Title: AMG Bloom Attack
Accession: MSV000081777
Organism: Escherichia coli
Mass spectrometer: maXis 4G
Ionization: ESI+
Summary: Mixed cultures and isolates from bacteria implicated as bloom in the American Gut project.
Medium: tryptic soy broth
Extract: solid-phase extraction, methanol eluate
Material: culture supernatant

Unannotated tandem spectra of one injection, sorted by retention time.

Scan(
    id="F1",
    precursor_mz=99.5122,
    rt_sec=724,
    ions={74.9351: 7, 78.9985: 12, 88.0014: 19, 97.0089: 100, 98.0077: 24}
)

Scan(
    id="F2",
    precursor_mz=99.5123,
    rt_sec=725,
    ions={74.9363: 2, 78.9924: 3, 88.0045: 19, 89.0024: 4, 95.9456: 3, 95.9973: 2, 97.0092: 100, 98.0044: 11}
)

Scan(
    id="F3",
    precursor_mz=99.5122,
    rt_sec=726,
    ions={74.9404: 5, 77.9970: 11, 87.0084: 5, 87.9914: 4, 88.0061: 14, 88.9992: 6, 93.0022: 4, 94.1082: 4, 97.0092: 100, 98.0063: 18}
)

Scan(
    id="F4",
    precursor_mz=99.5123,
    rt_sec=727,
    ions={78.9985: 3, 88.0034: 37, 89.0014: 8, 96.0141: 4, 97.0088: 100, 97.0521: 5, 98.0076: 8}
)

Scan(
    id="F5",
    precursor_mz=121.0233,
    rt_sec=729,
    ions={79.0555: 8, 88.9995: 8, 96.9292: 5, 97.0098: 9, 105.0694: 100, 106.0723: 6, 106.9366: 6, 114.9782: 6, 116.9699: 19}
)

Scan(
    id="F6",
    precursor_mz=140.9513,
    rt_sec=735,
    ions={80.9663: 5, 90.9481: 3, 92.0138: 6, 111.9659: 6, 117.9360: 13, 118.9407: 14, 119.9423: 7, 127.9733: 7, 128.9529: 6, 140.9513: 100}
)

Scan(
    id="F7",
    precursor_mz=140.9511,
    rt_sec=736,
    ions={98.0687: 4, 100.9295: 6, 102.9456: 6, 112.9548: 6, 114.9646: 4, 118.9428: 11, 119.9573: 6, 133.9789: 5, 138.9834: 6, 140.9501: 100}
)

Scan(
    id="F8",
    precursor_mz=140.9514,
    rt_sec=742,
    ions={82.0245: 8, 88.0209: 8, 98.9849: 9, 118.9428: 12, 123.0672: 10, 126.9743: 8, 128.9629: 7, 131.9530: 7, 136.0909: 9, 140.9510: 100}
)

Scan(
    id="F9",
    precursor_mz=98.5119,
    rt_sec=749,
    ions={87.0040: 60, 87.9972: 5, 90.9480: 21, 95.0379: 8, 96.0084: 100, 97.0100: 14}
)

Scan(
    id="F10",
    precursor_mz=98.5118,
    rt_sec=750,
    ions={78.0038: 6, 86.0078: 6, 87.0032: 85, 87.9692: 6, 88.0223: 13, 88.1040: 8, 90.9463: 11, 96.0089: 100}
)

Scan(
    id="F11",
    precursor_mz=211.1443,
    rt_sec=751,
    ions={84.9554: 12, 86.0965: 31, 127.0822: 7, 137.0668: 6, 154.0743: 28, 168.0815: 7, 178.9974: 6, 183.1567: 13, 188.9162: 8, 211.1473: 100}
)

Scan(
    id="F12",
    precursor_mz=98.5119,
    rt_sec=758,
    ions={76.9998: 2, 77.9988: 9, 82.9965: 2, 86.0064: 2, 87.0038: 88, 87.1209: 2, 90.9462: 3, 95.0120: 2, 96.0088: 100, 97.0090: 4}
)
